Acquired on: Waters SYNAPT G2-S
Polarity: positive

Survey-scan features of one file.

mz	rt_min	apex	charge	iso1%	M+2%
161.048	17.57	4.7e2	-	-	-
251.025	17.58	5.4e2	-	-	-
949.240	17.58	8.2e2	-	-	-
908.199	17.58	5.7e2	-	-	-
1021.257	17.58	7.7e2	-	-	-
255.026	17.58	5.0e2	-	-	-
448.028	17.58	4.8e2	-	-	-
607.032	17.58	4.5e2	-	-	-
459.451	17.63	3.8e2	-	-	-
983.217	17.63	3.7e2	-	-	-
762.187	17.64	8.1e2	-	-	-
1023.243	17.64	4.9e2	-	-	-
950.248	17.64	3.8e2	-	-	-
258.271	17.64	3.8e2	-	-	-
1171.274	17.65	7.1e2	-	-	-
538.144	17.65	6.3e2	-	-	-
1097.279	17.65	4.3e2	-	-	-
182.186	17.67	4.6e2	-	-	-
550.604	17.68	4.9e2	-	-	-
212.089	17.68	4.9e2	-	-	-
949.229	17.69	6.1e2	-	-	-
337.092	17.69	4.2e2	-	-	-
338.037	17.69	4.2e2	-	-	-
763.185	17.69	3.9e2	-	-	-
660.028	17.69	3.7e2	-	-	-
909.218	17.72	8.2e2	-	-	-
875.227	17.73	7.4e2	-	-	-
281.043	17.73	3.8e2	-	-	-
81.070	17.73	5.5e2	-	-	-
983.237	17.73	6.7e2	-	-	-
910.219	17.74	3.8e2	-	-	-
1132.264	17.74	7.2e2	-	-	-
132.014	17.74	3.7e2	-	-	-
1098.278	17.74	3.7e2	-	-	-
297.137	17.75	3.9e2	-	-	-
984.229	17.75	7.1e2	-	-	-
242.276	17.75	4.7e2	-	-	-
835.214	17.76	4.9e2	-	-	-
902.774	17.78	4.2e2	-	-	-
1129.245	17.79	5.3e2	-	-	-
1099.264	17.79	3.9e2	-	-	-
103.020	17.79	7.7e2	-	-	-
909.204	17.79	5.8e2	-	-	-
487.490	17.79	3.7e2	-	-	-
101.004	17.80	4.1e2	-	-	-
550.608	17.80	4.8e2	-	-	-
799.207	17.80	4.5e2	-	-	-
263.050	17.80	4.2e2	-	-	-
249.069	17.80	4.5e2	-	-	-
393.033	17.81	4.7e2	-	-	-
1057.232	17.82	3.9e2	-	-	-
948.248	17.86	7.0e2	-	-	-
1132.271	17.86	4.6e2	1	65	-
874.235	17.91	6.5e2	-	-	-
1058.253	17.91	4.2e2	-	-	-
236.055	17.91	4.0e2	-	-	-
249.071	17.92	4.5e2	-	-	-
751.196	17.92	3.8e2	-	-	-
1056.229	17.92	7.6e2	-	-	-
551.606	17.92	3.9e2	-	-	-
448.034	17.92	5.3e2	-	-	-
607.032	17.92	4.5e2	-	-	-
251.025	17.93	4.1e2	-	-	-
393.034	17.93	3.8e2	-	-	-
1023.237	17.93	4.6e2	-	-	-
715.032	17.93	4.2e2	-	-	-
1173.284	17.93	3.7e2	-	-	-
1059.240	17.93	4.3e2	-	-	-
450.027	17.93	4.1e2	-	-	-
178.055	17.93	3.8e2	-	-	-
1095.272	17.96	8.1e2	-	-	-
107.015	17.97	4.8e2	-	-	-
763.184	17.97	4.6e2	-	-	-
710.166	17.97	4.5e2	-	-	-
801.203	17.97	4.3e2	-	-	-
875.221	17.97	7.2e2	-	-	-
799.208	17.97	5.1e2	-	-	-
1021.265	17.97	8.1e2	-	-	-
910.210	17.97	5.3e2	-	-	-
550.607	17.98	4.1e2	-	-	-
1170.293	17.99	7.4e2	-	-	-
337.083	17.99	6.9e2	-	-	-
947.232	17.99	6.8e2	-	-	-
347.170	18.01	3.7e2	-	-	-
1096.278	18.02	5.7e2	-	-	-
487.486	18.02	5.7e2	-	-	-
152.115	18.02	5.4e2	-	-	-
1098.266	18.02	5.2e2	1	73	-
495.043	18.02	4.3e2	-	-	-
614.147	18.02	5.7e2	-	-	-
355.057	18.02	5.4e2	-	-	-
281.146	18.02	3.9e2	-	-	-
1097.275	18.03	8.2e2	1	31	46
1024.256	18.03	5.9e2	-	-	-
1058.226	18.03	4.3e2	-	-	-
836.193	18.03	6.3e2	1	56	-
614.154	18.03	5.4e2	-	-	-
911.210	18.03	4.0e2	-	-	-
801.210	18.03	3.9e2	-	-	-
538.147	18.03	4.2e2	-	-	-
